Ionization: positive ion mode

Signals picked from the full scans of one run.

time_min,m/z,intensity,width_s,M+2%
6.50,530.321,7.6e3,3,-
6.50,564.294,5.5e3,3,-
6.51,279.093,5.3e4,1,-
6.51,332.333,1.9e4,2,-
6.51,101.949,1.4e4,1,-
6.51,198.938,1.3e4,1,-
6.51,231.907,9.8e3,2,-
6.51,285.297,7.0e3,5,-
6.51,280.092,6.6e3,3,-
6.52,594.353,1.5e4,3,-
6.52,548.373,6.5e3,4,-
6.52,572.370,3.9e4,4,5
6.52,305.660,8.1e3,3,-
6.52,625.390,7.1e3,32,-
6.53,480.535,1.7e4,3,-
6.53,300.992,7.8e3,6,-
6.53,363.318,5.5e3,4,-
6.53,468.308,1.2e4,5,-
6.53,428.335,7.2e3,16,-
6.53,457.207,5.7e3,3,-
6.54,406.275,1.9e4,4,-
6.55,342.336,1.8e4,3,-
6.55,383.406,5.5e3,3,-
6.55,371.101,8.8e3,3,27
6.55,399.177,8.5e3,3,-
6.56,411.094,3.8e4,3,18
6.56,452.371,2.8e4,3,4
6.56,355.070,9.0e3,3,-
6.57,510.355,5.8e4,6,-
6.57,326.377,7.8e3,3,-
6.57,184.002,7.7e3,21,-
6.57,637.264,6.6e3,7,-
6.57,125.086,5.7e3,5,-
6.57,427.304,5.4e3,26,-
6.57,524.297,2.6e4,6,-
6.57,255.945,6.0e3,3,-
6.58,621.298,5.9e3,6,-
6.59,512.308,5.6e3,4,-
6.60,440.408,9.8e3,3,-
6.61,414.357,1.7e4,3,10
6.61,371.266,9.8e3,7,-
6.61,502.264,5.6e4,4,-
6.61,292.300,1.5e4,4,-
6.61,483.287,1.4e4,3,-
6.61,446.302,5.6e3,4,-
6.61,244.146,5.0e3,5,-
6.62,464.703,2.5e4,3,-
6.62,243.647,1.4e4,4,-
6.62,270.605,1.0e4,3,-
6.62,464.817,8.9e3,3,-
6.62,441.207,8.2e3,4,-
6.62,780.541,6.7e3,5,-
6.62,530.358,2.7e4,3,-
6.62,482.232,1.2e4,5,-
6.62,520.234,6.6e3,5,54
6.63,443.248,1.1e4,4,-
6.63,725.553,8.7e3,6,-
6.63,565.257,6.4e3,5,-
6.63,310.311,6.3e3,4,-
6.63,570.353,5.2e4,3,-
6.63,272.656,9.6e3,3,-
6.63,528.340,7.2e3,3,-
6.64,507.360,9.6e3,3,-
6.64,274.171,6.5e3,4,-
6.64,309.280,6.3e3,3,-
6.64,293.662,3.2e4,4,-
6.64,253.633,1.2e4,4,-
6.64,632.324,5.9e3,3,-
6.65,490.290,1.1e4,3,-
6.65,810.589,5.4e3,3,-
6.65,450.295,1.3e4,5,-
6.65,253.629,1.1e4,3,-
6.65,463.211,5.5e3,4,-
6.67,736.486,7.2e3,3,-
6.67,594.307,8.9e3,4,-
6.67,510.585,8.8e3,3,-
6.67,255.942,7.6e3,24,-
6.68,274.656,4.1e4,3,-
6.68,283.661,6.0e3,4,-
6.69,692.455,7.3e3,4,-
6.69,722.499,6.2e3,5,29
6.70,394.353,8.3e3,4,-
6.70,343.222,6.8e3,3,-
6.70,371.273,4.6e4,4,3
6.70,350.326,3.3e4,4,-
6.70,349.294,2.0e4,4,-
6.70,151.096,8.1e3,3,-
6.70,306.272,5.7e3,4,-
6.71,125.087,6.0e3,2,-
6.72,228.229,1.4e4,4,-
6.72,678.477,8.7e3,4,11
6.72,426.356,5.2e3,4,-
6.73,648.431,6.6e3,5,-
6.74,506.356,1.4e4,4,-
6.74,474.294,8.8e3,5,-
6.74,447.216,5.1e3,5,-
6.74,634.450,1.1e4,5,9
6.76,604.409,5.3e3,6,-
6.76,590.424,1.2e4,5,8
6.77,494.319,1.5e4,6,-
6.77,143.996,1.1e4,31,-
6.78,546.398,1.1e4,5,-
6.79,490.331,6.0e4,3,5
6.79,167.013,9.1e3,30,-
6.79,536.370,2.6e4,4,-
6.79,142.977,1.9e4,30,-
6.79,534.390,6.2e3,4,-
6.79,394.270,6.2e3,4,-
6.79,128.018,6.1e3,31,-
6.79,512.309,6.0e3,4,-
6.80,115.963,8.6e3,63,-
6.80,507.327,5.9e3,4,-
6.80,110.008,1.2e4,30,-
6.80,502.373,6.6e3,5,-
6.80,644.375,5.5e3,6,-
6.81,360.361,1.9e4,3,-
6.81,463.301,6.0e3,5,-
6.82,533.385,9.0e3,19,-
6.82,239.966,5.9e3,30,-
6.83,375.250,6.0e3,8,-
6.83,419.275,6.7e3,5,-
6.84,428.584,2.3e4,3,-
6.84,245.635,1.6e4,2,-
6.84,450.354,1.3e4,3,-
6.85,474.294,1.9e4,3,-
6.85,452.530,7.7e3,3,-
6.85,447.219,7.4e3,4,-
6.85,537.337,1.2e4,3,-
6.85,574.385,7.6e3,3,-
6.86,346.269,5.2e3,3,-
6.86,313.272,7.3e3,8,-
6.86,496.370,6.4e3,4,-
6.86,523.233,5.7e3,7,-
6.86,324.288,5.3e3,3,-
6.86,605.549,5.2e3,34,-
6.87,494.356,7.2e3,2,-
6.87,507.265,5.6e3,6,-
6.87,480.312,5.5e3,5,-
6.87,520.271,1.1e4,3,-
6.87,477.227,8.8e3,4,-
6.87,261.137,8.4e3,2,-
6.88,504.304,2.7e4,4,-
6.88,260.641,2.2e4,3,-
6.88,450.289,5.3e3,15,-
6.90,546.352,3.7e4,3,7
6.90,104.107,3.5e4,4,-
6.90,281.662,3.3e4,4,-
6.90,608.322,8.2e3,4,-
6.90,524.603,5.6e3,3,-
6.90,255.945,5.3e3,2,-
6.91,312.362,9.1e3,3,-
6.91,184.073,7.4e3,3,-
6.92,400.378,1.1e4,3,-
6.92,215.092,5.3e3,32,-
6.94,371.265,1.5e4,15,-
6.94,184.003,6.9e3,4,-
6.95,413.263,5.5e3,16,-
6.96,125.087,7.5e3,4,-
6.96,478.329,1.4e4,4,-
6.96,480.404,1.2e4,4,-
6.97,343.286,7.3e3,7,-
6.97,371.767,7.0e3,15,-
6.98,225.911,1.1e4,28,-
6.98,508.340,5.7e3,4,-
6.98,134.117,5.2e3,31,-
6.99,387.207,5.3e3,3,-
6.99,285.241,1.3e4,3,-
6.99,628.383,5.1e3,4,-
7.00,782.565,5.4e4,2,-
7.00,780.545,3.4e4,2,-
7.00,806.562,1.4e4,2,-
7.00,448.292,1.3e4,3,-
7.00,832.575,1.1e4,2,-
7.00,572.369,1.0e4,2,-
7.00,867.544,7.0e3,2,-
7.00,441.188,6.9e3,4,-
7.00,411.765,6.9e3,3,-
7.00,269.643,2.7e4,4,-
7.00,808.581,2.0e4,3,-
7.00,518.252,1.6e4,4,-
7.00,550.387,1.1e4,4,-
7.00,529.256,7.7e3,3,-
7.00,804.549,7.7e3,2,-
7.00,302.614,7.0e3,4,-
7.00,279.612,6.3e3,4,-
7.00,403.228,5.2e3,3,-
7.01,279.093,5.0e4,1,-
7.01,338.342,1.4e4,2,-
7.02,538.246,3.2e4,4,38
7.02,566.275,2.2e4,3,-
7.02,261.646,1.3e4,3,-
7.02,520.772,1.0e4,3,-
7.02,290.140,1.0e4,5,-
7.02,493.810,1.0e4,4,-
7.02,760.926,8.3e3,3,-
7.02,512.282,7.6e3,3,-
7.02,252.649,7.0e3,4,-
7.02,271.980,6.2e3,3,-
7.02,461.264,4.2e4,4,6
7.02,483.838,3.9e4,3,-
